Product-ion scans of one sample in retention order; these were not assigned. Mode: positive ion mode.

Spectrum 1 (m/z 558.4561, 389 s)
[133.0888:0.36]  [177.1098:0.41]  [221.1358:0.25]
[249.1370:0.21]  [261.1085:1.00]  [262.1145:0.36]
[276.1622:0.22]  [304.6793:0.21]  [309.0890:0.43]
[423.2837:0.23]  [450.2785:0.22]  [458.7828:0.26]
[474.3612:0.23]  [476.3496:0.24]  [521.9453:0.25]
[549.8870:0.87]  [550.3892:0.58]  [550.8922:0.75]
[552.8629:0.31]  [556.3478:1.00]  [556.4086:0.26]
[556.8515:0.29]

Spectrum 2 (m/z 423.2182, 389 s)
[108.0872:0.52]  [136.1175:0.52]  [177.1137:0.57]
[187.1132:0.60]  [195.1004:0.55]  [196.0180:0.57]
[211.0844:0.50]  [221.1358:0.60]  [236.1576:0.55]
[239.1476:0.76]  [265.1408:0.50]  [301.1426:1.00]
[318.1973:0.55]  [335.1975:0.55]  [339.2928:0.50]
[371.2299:0.60]  [375.0284:0.57]  [381.2029:0.50]
[383.2281:0.57]  [386.3367:0.50]  [420.2763:0.50]
[421.2467:0.57]

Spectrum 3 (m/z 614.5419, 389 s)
[133.0852:0.21]  [177.1150:0.38]  [183.1391:0.22]
[213.1346:0.21]  [271.2570:0.20]  [299.2410:0.19]
[303.1507:0.18]  [309.1903:0.23]  [319.2237:0.75]
[320.2246:0.34]  [337.1064:0.57]  [415.2522:0.32]
[450.2981:0.18]  [494.3072:0.19]  [577.3489:0.28]
[582.3729:0.26]  [595.4326:0.29]  [597.4587:1.00]
[598.4488:0.42]  [599.4760:0.22]  [604.3693:0.20]
[612.4707:0.90]

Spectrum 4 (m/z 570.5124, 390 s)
[133.0849:0.52]  [177.1104:0.21]  [207.0535:0.37]
[221.1369:0.25]  [233.0718:0.31]  [243.1629:0.41]
[261.1757:0.21]  [265.1666:0.19]  [269.1822:0.23]
[287.1981:0.19]  [309.0890:0.18]  [309.1879:0.25]
[313.2136:0.19]  [331.2109:0.19]  [371.2249:0.54]
[455.3267:0.24]  [469.7710:0.21]  [489.3261:0.19]
[551.4271:0.30]  [553.4288:1.00]  [554.4361:0.84]
[568.4373:0.25]

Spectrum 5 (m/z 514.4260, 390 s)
[117.0899:0.09]  [133.0847:0.36]  [177.1126:0.15]
[227.2357:0.11]  [243.1445:0.08]  [265.1749:0.10]
[271.2675:0.11]  [309.1974:0.09]  [318.2038:0.09]
[411.2778:0.13]  [414.7635:0.13]  [415.2721:0.12]
[486.8251:0.14]  [505.8618:1.00]  [506.3622:0.38]
[506.8625:0.15]  [506.9909:0.09]  [507.3660:0.11]
[508.3379:0.20]  [508.8403:0.26]  [509.3261:0.11]
[512.3278:0.25]

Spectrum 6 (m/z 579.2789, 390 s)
[105.0331:0.40]  [133.0837:0.11]  [149.0592:1.00]
[150.0648:0.15]  [163.0739:0.79]  [193.0844:0.20]
[199.1258:0.17]  [221.1171:0.08]  [254.1393:0.10]
[271.2614:0.08]  [480.8030:0.13]  [562.3410:0.08]
[571.9144:0.10]  [572.4001:0.12]  [572.9052:0.15]
[574.8961:0.09]  [575.2855:0.09]  [576.2858:0.18]
[576.4141:0.09]  [577.2852:0.25]  [577.3503:0.07]
[577.4168:0.12]

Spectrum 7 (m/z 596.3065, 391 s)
[105.0331:0.61]  [106.0360:0.05]  [133.0878:0.04]
[149.0601:0.90]  [150.0615:0.09]  [163.0748:1.00]
[164.0788:0.11]  [193.0860:0.49]  [194.0919:0.05]
[221.1163:0.16]  [283.1732:0.04]  [321.2285:0.05]
[341.1024:0.52]  [342.1071:0.13]  [343.1061:0.06]
[369.1319:0.22]  [370.1323:0.07]  [399.1427:0.12]
[473.3461:0.05]  [517.3716:0.07]  [518.3804:0.04]
[579.2282:0.04]

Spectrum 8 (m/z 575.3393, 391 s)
[105.0337:0.90]  [107.0068:0.38]  [142.9391:0.69]
[149.0620:1.00]  [151.0305:0.49]  [193.0834:0.62]
[209.1908:0.46]  [221.1146:0.38]  [239.0860:0.34]
[265.1483:0.77]  [283.1581:0.50]  [319.2229:0.44]
[337.1042:0.74]  [365.1361:0.67]  [455.3329:0.66]
[456.3342:0.40]  [471.3214:0.46]  [472.3282:0.45]
[491.3408:0.80]  [494.3048:0.96]  [495.3249:0.46]
[573.3938:0.87]

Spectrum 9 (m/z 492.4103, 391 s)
[109.0278:0.08]  [131.0743:0.09]  [208.1511:0.09]
[232.1295:0.12]  [240.1079:0.09]  [265.1479:0.46]
[283.1547:0.36]  [301.1744:0.10]  [384.2265:0.15]
[392.7457:0.25]  [406.2490:0.09]  [467.1829:0.09]
[475.3497:0.10]  [483.8481:1.00]  [484.3490:0.14]
[484.8520:0.30]  [485.4619:0.09]  [486.3283:0.18]
[486.8294:0.19]  [490.2650:0.09]  [490.3140:0.27]
[490.8156:0.15]

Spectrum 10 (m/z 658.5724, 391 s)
[105.0720:0.19]  [106.0751:0.19]  [141.1674:0.17]
[147.0821:0.19]  [177.1110:0.49]  [233.0726:0.22]
[312.2362:0.19]  [315.2908:0.25]  [337.0993:0.30]
[342.2036:0.19]  [353.2305:0.26]  [365.1357:0.33]
[429.2652:0.19]  [459.2854:0.22]  [574.3445:0.25]
[575.2952:0.18]  [597.3416:0.23]  [639.4619:0.37]
[641.4844:1.00]  [642.4915:0.43]  [643.5047:0.25]
[656.4979:0.83]

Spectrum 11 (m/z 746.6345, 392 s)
[133.0858:0.22]  [142.0807:0.27]  [143.0659:0.30]
[145.1089:0.22]  [175.1399:0.22]  [220.1582:0.23]
[230.0770:0.22]  [265.1524:0.33]  [283.1527:0.32]
[315.2925:0.25]  [331.1927:0.28]  [427.1593:0.28]
[479.3374:0.29]  [547.3389:0.25]  [579.9174:0.25]
[647.2847:0.22]  [685.5067:0.22]  [698.4761:0.23]
[725.9188:0.23]  [729.5366:1.00]  [730.5339:0.95]
[743.9708:0.22]

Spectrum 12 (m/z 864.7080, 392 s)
[164.9820:0.37]  [177.1102:0.69]  [283.1832:0.42]
[301.2716:0.53]  [303.2754:0.44]  [333.6506:0.39]
[353.2110:0.40]  [356.1280:0.37]  [365.3005:0.39]
[397.2450:0.37]  [405.2516:0.37]  [426.8379:0.37]
[518.9561:0.40]  [549.3142:0.37]  [580.1089:0.40]
[619.3069:0.58]  [673.9241:0.39]  [782.7355:0.45]
[847.6005:0.66]  [848.5997:1.00]  [861.6111:0.56]
[862.6274:0.42]

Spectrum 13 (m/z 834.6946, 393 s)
[133.0859:0.38]  [145.0203:0.09]  [177.1095:0.15]
[193.1390:0.09]  [210.1197:0.10]  [221.1426:0.17]
[283.1596:0.13]  [315.1589:0.09]  [316.2965:0.09]
[322.0832:0.09]  [328.0196:0.10]  [337.2229:0.10]
[353.2188:0.12]  [377.8716:0.12]  [427.1572:0.19]
[441.2737:0.13]  [499.2529:0.09]  [609.7629:0.10]
[817.5877:1.00]  [818.5973:0.19]  [819.5981:0.10]
[832.6011:0.17]

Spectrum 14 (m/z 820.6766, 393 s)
[111.1169:0.32]  [117.0907:0.63]  [133.0861:0.83]
[177.1110:0.42]  [187.1104:0.34]  [221.1345:0.72]
[257.2438:0.52]  [259.1433:0.34]  [301.2713:0.49]
[309.2061:0.52]  [353.2178:0.49]  [394.0859:0.34]
[399.6949:0.34]  [592.3704:0.34]  [652.2971:0.39]
[708.4058:0.44]  [751.5144:0.49]  [803.5685:1.00]
[804.5750:0.76]  [805.5819:0.44]  [817.5828:0.65]
[818.6019:0.68]

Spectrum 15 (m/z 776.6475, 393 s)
[117.0684:0.16]  [128.1487:0.19]  [131.0687:0.22]
[133.0849:0.82]  [171.1162:0.16]  [177.1138:0.36]
[189.1257:0.17]  [221.1418:0.34]  [222.1440:0.24]
[257.2386:0.25]  [265.1687:0.36]  [301.2742:0.38]
[309.1878:0.24]  [316.2895:0.18]  [353.2322:0.18]
[568.2644:0.17]  [591.3553:0.29]  [759.5402:1.00]
[760.5489:0.57]  [761.5464:0.34]  [773.5582:0.81]
[774.5690:0.24]

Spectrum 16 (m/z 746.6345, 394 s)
[133.0842:0.38]  [160.9865:0.14]  [177.1101:0.34]
[221.1396:0.34]  [265.1607:0.21]  [271.2618:0.14]
[272.2708:0.09]  [315.2939:0.19]  [316.2824:0.08]
[353.2188:0.19]  [441.2372:0.10]  [467.3907:0.09]
[469.2496:0.10]  [485.2863:0.13]  [547.3288:0.17]
[559.3649:0.09]  [577.2437:0.09]  [729.5350:1.00]
[730.5388:0.71]  [730.6298:0.10]  [731.5404:0.10]
[744.5527:0.13]

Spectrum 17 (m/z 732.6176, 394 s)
[117.0914:0.20]  [133.0848:0.59]  [177.1105:0.55]
[221.1373:0.30]  [265.1612:0.32]  [272.2687:0.15]
[301.2761:0.19]  [302.2748:0.17]  [309.1860:0.28]
[315.2811:0.19]  [316.2946:0.19]  [346.3056:0.18]
[397.2444:0.15]  [513.2689:0.15]  [547.3290:0.22]
[548.3339:0.16]  [671.4883:0.20]  [715.5231:1.00]
[716.5244:0.25]  [717.5264:0.33]  [729.5317:0.53]
[730.5433:0.27]

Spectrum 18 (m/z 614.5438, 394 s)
[133.0850:0.51]  [139.0585:0.11]  [166.0999:0.13]
[177.1152:0.40]  [183.2090:0.17]  [221.1366:0.18]
[227.2297:0.23]  [265.1629:0.37]  [271.2610:0.15]
[309.1856:0.12]  [315.2847:0.16]  [316.8449:0.13]
[337.1028:0.43]  [415.2515:0.31]  [416.2568:0.15]
[447.3737:0.13]  [582.8701:0.23]  [595.4437:0.11]
[597.4559:1.00]  [598.4650:0.63]  [599.4607:0.14]
[612.4728:0.17]

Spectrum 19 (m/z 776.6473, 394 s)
[108.0851:0.44]  [133.0862:0.51]  [228.2349:0.36]
[243.1508:0.43]  [257.2454:0.39]  [261.0449:0.47]
[265.1656:0.56]  [271.2626:0.53]  [310.1910:0.39]
[323.1868:0.36]  [353.2164:0.39]  [353.8277:0.40]
[365.1449:0.44]  [397.2408:0.39]  [480.9073:0.36]
[535.7263:0.39]  [591.3553:0.50]  [633.9238:0.39]
[759.5411:1.00]  [760.5467:0.51]  [773.4468:0.61]
[773.5641:1.00]

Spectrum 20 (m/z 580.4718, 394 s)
[102.0691:0.35]  [133.0851:0.49]  [134.0873:0.19]
[144.0759:0.32]  [163.0771:0.33]  [177.1118:0.26]
[289.1589:0.24]  [331.1745:0.24]  [361.1308:0.23]
[367.3380:0.20]  [377.2137:0.21]  [405.8200:0.20]
[419.2312:0.22]  [429.2566:0.19]  [481.3015:0.23]
[525.2939:0.21]  [571.8950:1.00]  [572.4040:0.88]
[572.9023:0.29]  [574.3782:0.50]  [574.8911:0.23]
[577.4261:0.19]

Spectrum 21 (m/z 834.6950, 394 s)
[105.0331:0.16]  [111.0823:0.15]  [133.0862:0.50]
[177.1103:0.30]  [184.2115:0.18]  [222.1570:0.16]
[271.2577:0.32]  [355.2391:0.17]  [362.7321:0.19]
[399.1981:0.17]  [423.1977:0.20]  [503.3173:0.17]
[535.4134:0.16]  [677.7904:0.19]  [696.0187:0.17]
[718.1555:0.17]  [738.1032:0.20]  [762.5131:0.23]
[817.5874:1.00]  [818.5794:0.25]  [819.5939:0.21]
[826.8867:0.17]

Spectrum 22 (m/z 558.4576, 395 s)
[102.0690:0.16]  [131.0720:0.13]  [133.0838:0.45]
[144.0719:0.25]  [177.1138:0.22]  [221.1371:0.13]
[228.9955:0.10]  [265.1634:0.16]  [274.1782:0.13]
[295.6936:0.14]  [333.1857:0.12]  [459.2950:0.14]
[461.2615:0.23]  [469.2539:0.11]  [549.8861:1.00]
[550.3876:0.39]  [550.8911:0.41]  [552.3647:0.44]
[552.8664:0.31]  [555.3514:0.11]  [556.4367:0.22]
[556.8392:0.13]

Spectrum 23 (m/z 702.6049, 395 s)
[133.0855:0.27]  [161.1171:0.07]  [177.1119:0.26]
[221.1413:0.18]  [233.0704:0.11]  [265.1680:0.07]
[271.2603:0.08]  [309.1799:0.08]  [315.2874:0.13]
[355.2206:0.07]  [365.1348:0.37]  [397.2543:0.08]
[398.2494:0.10]  [415.2557:0.07]  [427.1543:0.13]
[503.3079:0.16]  [587.4118:0.13]  [605.4233:0.82]
[606.4322:0.27]  [607.4209:0.15]  [685.5111:1.00]
[686.5131:0.38]

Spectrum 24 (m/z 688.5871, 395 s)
[133.0853:0.35]  [134.0882:0.10]  [175.0952:0.12]
[177.1104:0.57]  [183.2132:0.10]  [221.1386:0.29]
[257.2454:0.17]  [265.1688:0.21]  [271.2628:0.11]
[301.2727:0.16]  [309.1890:0.16]  [315.2856:0.10]
[353.2191:0.10]  [485.2849:0.10]  [503.3088:0.18]
[606.4234:0.20]  [607.4268:0.10]  [671.4937:1.00]
[672.4942:0.33]  [681.9628:0.12]  [685.5081:0.42]
[686.5060:0.19]

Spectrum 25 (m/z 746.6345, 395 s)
[133.0834:0.25]  [177.1122:0.36]  [207.0566:0.13]
[221.1342:0.23]  [227.2403:0.18]  [247.9803:0.14]
[265.1603:0.32]  [311.2181:0.16]  [371.2262:0.13]
[397.2381:0.13]  [442.2268:0.14]  [547.3389:0.16]
[607.2911:0.13]  [631.4385:0.15]  [649.4468:0.93]
[650.4510:0.41]  [652.4620:0.13]  [719.4406:0.13]
[729.5343:1.00]  [730.5403:0.69]  [731.5413:0.17]
[744.4698:0.20]

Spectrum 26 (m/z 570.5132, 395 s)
[133.0839:0.25]  [177.1103:0.23]  [221.1381:0.12]
[252.1645:0.16]  [261.1071:0.16]  [271.2608:0.15]
[290.1382:0.10]  [315.2866:0.25]  [320.7538:0.10]
[353.2179:0.15]  [371.2268:0.52]  [397.2405:0.12]
[435.7571:0.10]  [465.3770:0.13]  [472.2854:0.11]
[538.3417:0.24]  [538.8672:0.18]  [549.3463:0.14]
[551.4086:0.13]  [553.4313:1.00]  [554.4324:0.43]
[568.4484:0.24]

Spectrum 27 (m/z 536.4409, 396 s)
[111.0740:0.05]  [111.1138:0.08]  [133.0847:0.27]
[177.1129:0.14]  [261.1104:0.07]  [333.1912:0.05]
[421.2450:0.06]  [437.2767:0.11]  [439.2563:0.13]
[439.7636:0.07]  [472.2999:0.05]  [505.8634:0.05]
[527.8771:1.00]  [528.3782:0.47]  [528.8776:0.19]
[529.3793:0.09]  [529.8933:0.08]  [530.3528:0.15]
[530.8592:0.11]  [531.3598:0.07]  [533.3914:0.13]
[534.8203:0.07]

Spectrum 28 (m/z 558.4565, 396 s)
[102.0671:0.21]  [133.0872:0.50]  [146.0913:0.15]
[163.0775:0.16]  [177.1125:0.42]  [233.0816:0.13]
[254.1394:0.21]  [295.6917:0.18]  [419.2175:0.14]
[458.7881:0.32]  [461.2599:0.14]  [549.8898:1.00]
[550.3906:0.87]  [550.9000:0.46]  [552.3585:0.25]
[552.8685:0.23]  [553.3564:0.18]  [555.3126:0.13]
[555.3625:0.16]  [556.3769:0.24]  [556.4438:0.42]
[556.8259:0.14]

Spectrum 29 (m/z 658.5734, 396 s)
[111.1164:0.08]  [127.1513:0.06]  [131.0692:0.06]
[133.0863:0.30]  [177.1113:0.24]  [221.1376:0.12]
[227.1279:0.06]  [227.2370:0.10]  [265.1649:0.10]
[271.2621:0.10]  [309.1936:0.12]  [315.2890:0.13]
[316.2861:0.07]  [397.2475:0.07]  [415.2461:0.07]
[459.2799:0.15]  [460.2809:0.07]  [465.3779:0.09]
[641.4836:1.00]  [642.4856:0.45]  [643.4950:0.09]
[656.4911:0.08]

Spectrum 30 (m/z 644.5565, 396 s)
[133.0849:0.36]  [177.1108:0.15]  [183.2135:0.08]
[221.1378:0.16]  [222.1412:0.09]  [257.2478:0.12]
[265.1617:0.15]  [301.2718:0.15]  [309.1950:0.11]
[353.2142:0.10]  [365.1363:0.19]  [366.1390:0.09]
[397.2467:0.09]  [459.2800:0.33]  [460.2773:0.10]
[539.4151:0.09]  [546.8344:0.10]  [627.4661:1.00]
[628.4724:0.31]  [629.4645:0.09]  [641.4911:0.13]
[642.4886:0.09]

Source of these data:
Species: Homo sapiens
Instrument: maXis
Material: skin swab
Study: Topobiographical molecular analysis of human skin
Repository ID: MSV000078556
